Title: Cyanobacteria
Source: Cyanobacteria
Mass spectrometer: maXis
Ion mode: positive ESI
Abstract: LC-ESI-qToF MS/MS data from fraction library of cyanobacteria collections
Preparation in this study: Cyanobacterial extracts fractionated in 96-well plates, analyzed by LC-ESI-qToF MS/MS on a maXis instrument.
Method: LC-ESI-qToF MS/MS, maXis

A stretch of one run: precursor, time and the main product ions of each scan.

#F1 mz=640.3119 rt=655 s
# mz;Height
130.1546;61
131.1644;62
158.9631;90
173.1507;59
223.0894;52
226.9476;100
243.1794;67
263.1596;77
265.9557;57
283.2600;57
301.1717;57
303.1883;55
355.2791;55
362.9146;61
369.0879;64
369.1541;62
369.8770;51
371.0221;51
375.1653;55
422.3410;57
437.8565;55
441.3011;48
474.1884;81
505.9349;64
508.9500;77
573.4757;65
597.3638;51
629.4685;70
637.2955;52
637.3768;57
637.4154;65
637.6573;58
638.2755;71
638.4014;43
638.6069;54
638.6827;48

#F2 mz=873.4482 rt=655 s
# mz;Height
200.9510;1
226.9485;3
265.9560;2
315.1517;2
329.1697;1
431.4883;1
441.2963;98
442.2986;24
443.3015;6
444.3053;1
453.2940;5
454.2991;2
455.3116;100
456.3156;23
457.2688;16
457.3189;5
458.2731;7
458.3184;2
459.2684;2
498.9111;1
566.8937;1
741.8832;1
830.2875;2

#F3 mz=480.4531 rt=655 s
# mz;Height
128.1464;1
174.9620;1
184.8845;1
220.2127;1
232.1692;1
242.2829;2
252.8681;1
256.2938;1
259.9510;1
275.1649;3
293.1656;1
295.1724;2
315.1591;1
337.1497;1
353.2452;1
360.7682;1
366.8368;1
405.9576;1
411.2144;2
413.2547;1
414.2746;1
418.4526;1
433.3171;1
435.3366;1
441.1747;1
441.2960;100
441.4149;1
442.2996;26
443.3043;6
446.0718;1
446.2904;1
474.7948;2
477.2588;1
477.3270;2
478.3190;2
478.7660;1

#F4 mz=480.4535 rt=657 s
# mz;Height
212.7939;1
226.9524;1
275.1556;2
276.1732;1
283.1744;1
315.1525;1
381.7572;1
411.7391;1
413.2632;1
441.2956;100
442.2984;36
442.3893;1
443.3014;4
463.4066;1
474.3136;1
477.2597;1
477.3121;2
477.7694;1
478.2393;2
478.3195;2
478.3698;1

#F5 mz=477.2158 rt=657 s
# mz;Height
107.9652;48
133.0799;44
141.1645;37
149.0270;67
172.1163;42
216.1128;42
226.2507;38
226.9576;60
233.8620;42
248.7903;46
271.8977;43
275.1622;56
276.1699;45
289.1810;43
293.1656;40
323.1691;38
342.9360;58
371.2150;47
373.2327;39
387.1452;37
398.0304;56
408.1897;40
429.2921;41
433.3300;35
434.8095;39
435.3075;39
439.3355;59
441.2645;42
441.2978;92
474.1066;33
474.3397;91
474.4187;39
474.8121;62
475.2437;97
475.3284;100
475.4887;39

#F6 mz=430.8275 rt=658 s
# mz;Height
56.9926;3
90.9732;3
121.0221;3
126.1561;4
127.1447;11
141.1659;4
149.0220;33
158.9637;31
167.0349;7
177.1055;4
226.9497;100
227.9504;3
228.9556;6
252.8742;4
261.1295;4
275.1644;7
276.1729;3
290.1826;3
293.1691;6
294.9408;4
295.0183;3
298.0404;5
307.1957;4
312.2987;3
318.8622;4
355.8901;4
361.1497;3
361.2366;5
362.9212;7
393.3121;4
412.3163;3
428.3141;6
429.1667;4
429.2437;10
429.2719;5
429.3193;24

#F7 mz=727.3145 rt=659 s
# mz;Height
130.9865;38
161.1311;44
173.0745;36
184.8875;36
226.9472;100
232.9012;38
267.1119;36
270.9730;42
294.9367;41
299.2061;41
300.8984;41
305.1710;40
307.2236;45
311.9255;50
313.2306;37
320.8541;57
397.2762;36
441.2947;50
455.3090;38
457.8311;36
480.5479;45
503.8996;43
520.9024;36
525.0479;36
547.3288;44
566.9036;39
568.4492;38
592.7974;59
593.8373;41
660.7970;40
678.4145;40
685.4312;67
686.4194;47
723.5127;37
724.4880;40
724.9929;36

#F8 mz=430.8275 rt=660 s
# mz;Height
80.9647;5
99.1268;6
121.0265;6
129.9817;5
133.0073;5
133.0876;5
141.1605;7
149.0214;41
151.0711;5
158.9630;8
165.0887;6
166.8590;7
167.0321;7
177.1159;5
190.1017;7
199.0468;6
199.1675;6
226.9496;100
227.9564;8
228.9537;17
239.2293;5
275.1584;5
276.1700;6
283.1839;6
287.0680;7
289.0859;5
293.1726;11
294.9367;8
311.2906;10
312.2907;5
387.3246;4
390.3654;5
415.2481;7
416.2728;4
428.3614;6
429.3188;16

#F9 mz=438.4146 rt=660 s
# mz;Height
133.0991;34
143.0819;42
149.0212;39
212.1467;37
216.9263;35
226.8522;32
226.9481;37
242.3044;35
268.7956;32
298.1775;30
301.1760;24
315.1546;74
362.9211;42
364.8531;30
367.1029;46
371.1579;100
372.1602;36
376.7384;46
389.3008;31
394.8799;38
399.2135;36
427.6725;32
435.2319;32
435.3654;40
436.4574;42

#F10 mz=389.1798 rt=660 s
# mz;Height
137.0069;14
143.1080;15
149.0212;28
169.1700;20
184.8923;20
187.1475;22
203.1864;18
206.9791;19
237.1502;16
252.8803;14
333.1937;11
343.1856;21
346.2227;22
359.2134;58
360.2095;28
361.2211;16
371.2223;17
373.2151;17
374.2323;100
375.2371;23
386.2992;20
387.1981;26
389.1789;41

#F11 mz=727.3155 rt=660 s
# mz;Height
136.1210;26
216.9205;24
226.9476;100
243.9395;26
252.8703;25
294.9308;66
296.2531;24
297.1773;28
298.1019;26
305.1639;22
307.1814;22
309.1970;31
311.2472;25
313.2514;31
315.2196;22
347.0859;23
381.0376;27
386.1819;22
387.0114;22
441.2841;24
455.3111;23
489.8744;26
524.8193;24
589.5289;29
641.3490;27
660.7841;41
676.8857;25
685.4288;46
686.4387;35
704.9711;24
723.5676;22
724.8420;22
725.3712;25
725.4471;24
725.5182;23
725.6351;37

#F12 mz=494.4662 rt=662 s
# mz;Height
135.8705;2
158.9621;4
163.1428;2
171.0022;1
185.1468;1
199.8478;2
226.9496;4
240.2646;2
242.2803;2
255.9368;1
268.2903;2
308.0017;2
333.1567;2
362.9240;2
371.1708;2
377.2061;2
382.8500;1
397.1451;2
415.3034;2
426.8913;1
442.3053;1
450.3472;1
453.3019;2
454.0124;1
455.0081;1
455.2459;1
455.3107;100
456.3149;32
456.9797;1
457.1211;1
457.3168;3
489.8087;2
491.2277;2
491.8718;1
492.2998;3
492.5474;3

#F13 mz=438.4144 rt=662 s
# mz;Height
143.1415;39
149.0238;32
150.0872;30
165.0059;29
167.0674;46
173.0797;32
175.1829;34
187.2184;37
212.2337;34
214.2503;38
217.1024;30
233.0438;33
241.1506;43
242.2828;28
301.1952;35
309.1482;33
309.7958;34
315.0997;29
326.9391;30
330.2683;34
331.1500;42
338.2754;33
344.2227;29
348.2177;29
365.0853;34
371.1603;36
372.1605;100
383.0875;48
392.3615;34
392.6887;35
401.0606;35
401.8740;34
435.3111;36
436.2334;32
436.3621;29

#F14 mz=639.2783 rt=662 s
# mz;Height
176.1534;57
200.9605;47
226.9463;100
232.0819;59
236.1464;67
274.1396;47
295.1891;70
311.2949;95
327.1766;50
337.2369;53
353.1699;62
362.9138;60
370.1556;50
391.1839;59
430.9157;100
431.9135;68
432.2030;78
434.2282;57
435.1824;57
443.2683;53
468.2482;67
492.5561;60
499.8963;47
505.2895;68
522.5793;64
535.3702;53
553.2866;50
554.2914;49
570.3054;63
583.8469;49
606.3984;67
635.3217;49
636.4122;53
636.5309;92
637.3783;59
637.5321;60

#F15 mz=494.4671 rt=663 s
# mz;Height
158.9991;2
169.0799;1
171.1171;2
226.9478;9
263.7701;2
270.3105;2
271.8979;2
273.1790;1
294.7933;2
299.0139;1
311.9366;2
315.1582;2
329.1685;2
330.1751;2
343.1243;1
353.2605;1
358.9416;1
362.9146;2
367.1306;2
420.0215;2
423.1716;2
424.2283;2
429.2802;2
450.3734;2
453.2884;2
455.3126;100
455.4176;3
455.5518;2
456.3151;30
457.3211;4
480.4136;2
489.7878;2
491.3026;3
491.4017;2
492.2429;3
492.5421;4

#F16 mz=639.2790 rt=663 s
# mz;Height
121.0617;41
144.9928;43
158.9647;84
163.0720;38
177.1085;47
179.1054;44
205.0035;46
207.1658;48
221.1085;39
223.1191;52
254.2816;51
266.2708;41
283.2577;73
287.1531;47
303.7984;51
311.0060;51
335.1617;45
392.2560;38
422.2265;56
432.9294;38
435.2291;61
435.8437;39
439.1524;42
442.2896;43
454.9456;39
473.9112;42
498.8969;39
502.9407;41
523.4178;46
569.3162;100
575.3644;40
613.8558;48
619.3057;54
636.9040;46
637.4492;45
637.5319;59

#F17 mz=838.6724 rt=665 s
# mz;Height
158.9639;24
226.9518;100
265.9641;12
294.9439;18
323.1371;11
332.9286;13
341.1367;9
349.1212;8
359.1149;8
362.9294;15
364.9301;8
368.2255;8
385.3583;11
401.9545;9
403.2321;9
403.2761;9
403.3549;10
427.8629;8
430.9040;20
446.9466;8
493.1578;9
498.8964;19
517.4031;8
524.8298;9
566.8915;16
567.8808;8
631.3168;8
636.9288;14
702.8527;20
756.8068;9
771.4705;12
772.4839;12
773.0302;8
835.5811;9
836.4072;10
836.5893;14

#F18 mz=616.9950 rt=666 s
# mz;Height
129.9840;29
183.0667;37
198.0739;39
207.0299;72
208.0344;63
209.0242;46
223.0599;52
224.0574;61
225.0569;36
226.0318;45
226.7623;31
227.0334;43
227.2030;34
270.9792;36
281.0850;30
282.0595;36
283.0471;37
286.0002;30
297.0766;53
299.0725;74
300.0579;46
355.0627;41
356.0739;51
357.0614;97
357.0995;31
373.0997;48
376.0937;31
412.9909;32
456.2991;29
529.3007;32
550.3834;33
585.3765;34
598.1357;33
613.3441;100
614.3354;38
614.4442;37

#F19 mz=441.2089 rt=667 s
# mz;Height
114.9171;5
148.0707;5
159.0791;4
184.9682;4
199.0750;4
214.2456;5
217.1053;4
228.0197;3
242.2891;4
243.2812;3
246.1824;3
259.1140;3
264.1768;4
274.8550;5
275.2048;5
282.9498;3
292.2835;4
298.1640;5
304.1308;4
353.8209;3
371.1540;4
376.1982;4
399.2248;4
399.2600;7
402.3209;4
421.3161;7
438.2411;6
438.3278;7
438.5000;100
439.1448;3
439.2423;6
439.3356;3
439.5043;66
441.2086;5

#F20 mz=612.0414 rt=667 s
# mz;Height
207.0319;48
208.0320;15
223.0624;73
224.0615;31
225.0403;55
226.0472;9
226.0768;10
233.1350;12
242.1064;9
263.1268;10
266.9980;20
267.9987;10
268.9948;10
281.0501;94
282.0522;12
283.0426;9
285.0084;31
286.0081;9
297.0785;93
298.0765;19
299.0603;100
300.0630;18
301.0612;22
355.0664;98
356.0650;27
357.0648;20
368.9927;9
371.0976;80
372.0989;24
373.0882;21
375.0701;9
407.9561;9
421.0407;10
579.0872;9
596.1312;16
609.3887;12

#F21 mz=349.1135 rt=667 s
# mz;Height
158.1218;52
199.1115;42
227.1792;45
347.1566;100
347.2481;52

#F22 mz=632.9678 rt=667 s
# mz;Height
133.0854;17
158.9630;76
163.1123;19
192.1871;17
201.0846;22
226.9470;100
227.9506;15
230.1641;18
291.8857;17
295.1925;24
295.9759;15
326.9967;15
362.9263;96
430.9123;64
430.9629;16
431.9218;26
455.3055;27
457.3179;20
463.8538;14
466.2052;15
494.1295;18
498.9096;31
525.2939;18
563.3914;14
569.3146;13
585.2517;19
629.3973;18
630.1663;14
631.2857;16
631.3433;11
631.4340;24

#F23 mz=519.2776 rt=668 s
# mz;Height
105.0736;8
200.1489;6
226.9633;6
233.1775;4
239.1279;6
243.9428;4
245.0535;5
252.1279;6
268.2969;6
270.3090;5
280.2052;5
315.1104;6
317.9211;6
321.3398;6
336.2510;5
337.2332;5
351.0193;5
362.9214;5
378.3393;5
385.1818;4
397.2443;6
434.3319;5
453.2993;6
455.3090;100
455.3804;6
456.3154;16
458.9513;4
473.3385;5
477.3049;5
485.2790;6
486.6651;5
515.3764;4
516.3481;5
517.3737;16
517.5515;6
517.5968;6

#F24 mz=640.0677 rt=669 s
# mz;Height
107.9672;44
150.1287;58
157.0952;51
214.1688;47
226.9465;47
244.1293;65
257.1001;52
263.9506;44
265.9651;62
283.2634;100
296.3321;47
301.0572;40
311.2967;51
312.2983;44
336.9192;52
365.1843;44
375.0567;47
447.1605;52
469.9334;54
473.2650;58
476.9995;60
486.3624;48
517.3480;45
526.8686;49
549.7521;40
553.2990;40
554.3010;43
576.3994;40
585.5311;46
593.4154;43
595.1229;47
596.1281;43
607.4084;56
610.3446;43
637.3799;42
640.0704;54

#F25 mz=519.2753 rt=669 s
# mz;Height
122.0883;7
158.9637;7
177.0816;6
187.1423;8
201.1637;6
207.0280;7
215.1427;10
242.9245;6
243.9411;6
252.2354;7
265.2064;6
265.9586;7
270.3051;7
329.1624;6
381.3177;10
381.8385;7
430.9093;7
441.2923;13
443.8217;7
454.1599;7
455.2551;9
455.3114;100
456.1363;6
456.3142;22
477.3303;8
478.3107;8
485.2878;10
516.3863;6
517.2514;8
517.3759;22
517.4468;6

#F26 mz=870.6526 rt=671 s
# mz;Height
149.1307;4
226.9505;9
324.9527;3
362.9340;3
368.8706;3
386.0690;3
396.8520;3
408.9455;3
438.5015;54
439.2809;4
439.5017;19
440.5021;6
441.2950;90
442.2997;34
443.2793;3
455.3109;100
455.4287;3
456.3134;20
457.3126;5
458.3091;3
469.3341;3
480.5492;3
528.9260;3
566.8929;10
585.3820;3
626.4308;3
702.8622;4
804.5919;3
805.5968;3
831.2836;3
832.2859;4
832.5549;5
832.7329;3
867.5678;6
867.6442;3
868.5658;4

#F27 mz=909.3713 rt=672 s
# mz;Height
129.9840;8
158.9683;10
226.9472;35
265.9607;11
362.9177;17
430.9239;12
455.3086;20
474.3691;11
475.3579;8
477.5360;8
480.5474;100
481.5486;21
483.5751;9
494.5551;15
511.2422;10
529.9099;9
537.2242;15
539.2160;9
550.2650;10
553.2096;13
555.2371;15
556.2253;18
566.8837;20
581.2101;10
587.2657;9
588.2620;9
614.2346;15
631.2485;30
632.2589;15
634.8702;9
639.5062;8
702.8596;13
770.8468;14
838.8183;9
905.5607;21
907.4984;13

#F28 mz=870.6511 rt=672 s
# mz;Height
129.0714;4
226.9495;26
227.2870;4
307.9388;4
315.1569;14
360.9187;4
364.2036;4
371.2243;4
419.3070;4
430.9120;6
438.5002;55
439.2805;4
439.5062;20
440.5118;7
441.2955;77
442.1043;4
442.2941;14
443.3041;5
444.3161;4
455.3118;100
456.3150;33
456.3842;4
461.2687;3
482.3201;4
566.8876;8
606.8932;4
647.3902;4
676.8807;4
698.8719;4
773.6870;4
798.5181;4
831.2915;4
867.5329;6
867.5822;13
867.7048;4
868.8541;4

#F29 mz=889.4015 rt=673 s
# mz;Height
315.1527;1
330.1662;1
455.3096;100
456.3129;33
457.3174;5
459.2130;1
469.3183;1
503.2410;2
515.2359;1
522.2400;1
531.2358;7
532.2383;4
535.2278;1
536.2372;1
537.2422;2
548.2328;3
549.2463;5
550.2477;4
559.2279;5
560.2318;3
565.2420;1
578.2499;1
590.2520;1
591.2559;26
592.2563;11
593.2614;2
594.2669;1
608.2593;4
609.2669;14
610.2688;9
611.2781;2
612.2827;1
869.5509;1
870.5537;2
886.5668;1
887.5624;30

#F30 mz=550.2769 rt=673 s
# mz;Height
122.0950;62
127.1477;22
136.1091;18
155.0736;32
229.1924;22
238.1068;23
242.9300;26
243.1669;23
243.9390;21
254.2739;19
255.2839;21
282.3147;17
287.1483;18
362.1172;17
407.0230;17
463.1242;17
463.2484;23
465.2377;21
468.9921;22
473.2982;21
481.2549;100
482.2568;20
492.5503;24
503.2461;20
503.2818;31
508.5473;25
509.5373;17
510.4764;18
518.3290;39
520.5875;18
530.4263;17
547.3810;21
548.3634;20
548.4156;20

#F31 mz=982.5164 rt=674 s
# mz;Height
158.9613;9
226.9513;21
233.0037;11
257.1312;9
308.9515;11
318.1225;9
325.0700;14
333.1994;11
353.0269;9
355.8889;10
362.9218;9
371.2004;11
388.8486;9
403.1823;9
429.8100;10
430.9060;17
441.3003;10
455.3065;13
500.9143;9
529.2492;11
550.3816;100
550.6221;11
551.3850;33
551.6406;13
552.3976;15
554.2525;9
560.2555;10
619.1689;9
654.4350;9
661.4427;11
674.0090;11
702.8633;12
740.7737;9
744.8410;9
896.6255;10
913.7471;11

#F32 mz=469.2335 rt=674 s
# mz;Height
116.0526;30
128.9471;23
158.9586;31
163.0741;25
172.1110;42
189.0880;31
219.1713;25
226.9496;36
254.8587;28
265.9599;84
299.1302;28
312.3155;26
315.1491;24
336.9409;34
337.1345;25
340.2068;31
352.7960;28
367.2746;27
424.4314;32
424.4537;36
425.3263;27
427.2765;27
428.2861;27
466.3741;38
466.5297;90
466.9115;30
467.2485;23
467.3195;24
467.3714;21
467.5312;100

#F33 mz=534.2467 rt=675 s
# mz;Height
131.0857;29
158.9653;52
191.1760;30
195.0027;26
214.1279;25
217.1597;30
226.9502;49
227.9595;27
232.1273;28
232.9739;24
257.1446;26
265.9641;28
270.1367;29
282.2805;31
284.2983;52
285.2975;25
316.8044;27
329.0544;25
354.3637;32
361.8001;27
363.1580;25
376.4374;31
435.2695;36
449.2076;28
455.3100;87
456.3259;28
457.3197;27
469.3284;61
469.9245;33
496.3878;26
531.3438;31
531.5244;28
532.3306;50
532.3575;100
532.3972;27

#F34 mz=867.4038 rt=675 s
# mz;Height
143.0177;9
149.1282;9
158.9611;9
160.0367;12
175.1144;11
177.0842;9
202.0903;10
206.0585;12
211.0729;12
226.9486;31
228.0857;9
233.1137;11
258.9122;10
259.1620;9
319.2245;10
362.9254;14
363.1846;18
365.2031;9
377.1944;10
420.3126;9
438.5010;100
439.5037;48
440.1819;10
441.2924;37
442.3010;13
455.3141;30
457.3200;12
498.9017;10
515.3130;12
530.3452;9
566.8784;9
566.9364;11
634.8716;9
731.2261;9
799.1201;11
865.6174;22

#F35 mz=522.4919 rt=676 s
# mz;Height
90.9866;6
177.1110;5
184.8882;6
197.1317;5
197.9735;6
204.9834;6
224.1933;5
229.1994;6
240.2589;6
265.1678;6
270.3067;6
282.3046;5
285.1367;7
337.2192;5
352.8415;7
357.1416;5
368.2789;5
399.3099;5
411.8685;6
436.4709;5
453.2322;6
455.3098;100
456.3139;28
457.3182;10
481.5086;7
487.2850;6
504.3144;6
505.3217;5
506.5345;5
519.3409;6
519.3934;7
519.8273;6
520.2992;10
520.3380;10
520.3809;6
520.5696;23

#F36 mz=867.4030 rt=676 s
# mz;Height
158.9616;9
226.9489;29
243.9463;8
252.8777;8
260.1051;9
265.9610;10
283.0741;9
302.2464;8
310.0660;9
315.1532;16
327.9334;9
430.9072;22
431.2503;9
438.5022;100
439.5019;25
440.5084;14
441.2950;19
441.5238;9
442.2919;12
454.0035;9
455.3093;35
456.3214;10
463.2333;14
470.3353;8
498.9011;9
512.3371;9
541.3176;9
566.8690;14
591.4982;9
593.2756;9
597.4219;9
641.4261;10
662.8998;8
830.2744;13
852.5920;9
865.6370;29

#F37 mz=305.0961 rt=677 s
# mz;Height
60.0799;36
123.1439;36
144.0001;35
149.0216;44
248.1631;34
302.7207;50
302.9561;44
303.1070;40
303.1386;100
303.1825;39

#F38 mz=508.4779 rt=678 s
# mz;Height
124.0819;16
135.0001;12
142.0559;10
232.9745;9
238.2522;11
256.2903;12
257.2505;12
261.1363;14
266.8587;10
269.1487;11
270.9505;10
363.7945;11
367.2068;9
369.1999;10
371.1524;11
375.1152;10
418.3267;12
421.2176;9
425.1877;9
437.2344;17
439.1607;9
441.2986;51
442.2893;20
442.9634;12
449.3140;9
459.0204;11
461.3340;9
469.3280;100
470.3337;24
471.0993;21
471.3549;12
485.1878;11
499.3369;9
505.3934;16
506.3253;9
506.5526;9

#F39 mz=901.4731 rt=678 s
# mz;Height
206.0618;7
217.1028;7
226.9495;23
243.9432;7
294.9366;8
306.1195;7
430.9076;12
453.1265;7
455.3117;100
456.3148;21
457.2784;9
467.5327;8
469.3260;98
470.3305;48
471.2863;12
471.3288;9
472.2837;9
473.2818;9
503.2396;10
523.2355;9
533.2969;7
537.2532;9
538.2547;15
539.2763;10
565.2380;10
566.2445;10
592.2667;9
607.2490;8
608.2642;8
623.3081;10
625.2567;18
634.8773;8
802.5793;7
857.5551;9
897.5833;8
899.6484;12

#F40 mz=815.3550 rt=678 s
# mz;Height
136.1237;31
200.9552;48
207.0341;30
226.9528;100
237.1478;28
247.2049;28
251.0143;46
252.8810;32
265.9643;47
267.0018;28
267.9618;35
291.2339;35
302.1359;30
305.0516;28
372.1996;40
409.1513;32
415.2312;28
433.2842;34
448.3233;28
455.3090;87
469.3091;32
502.4632;32
518.3722;37
539.2610;34
566.9187;29
593.8915;28
605.4837;36
618.9787;34
659.5026;30
680.5162;30
683.2805;28
744.8880;30
811.5397;29
811.7438;29
812.5876;31
813.4763;33
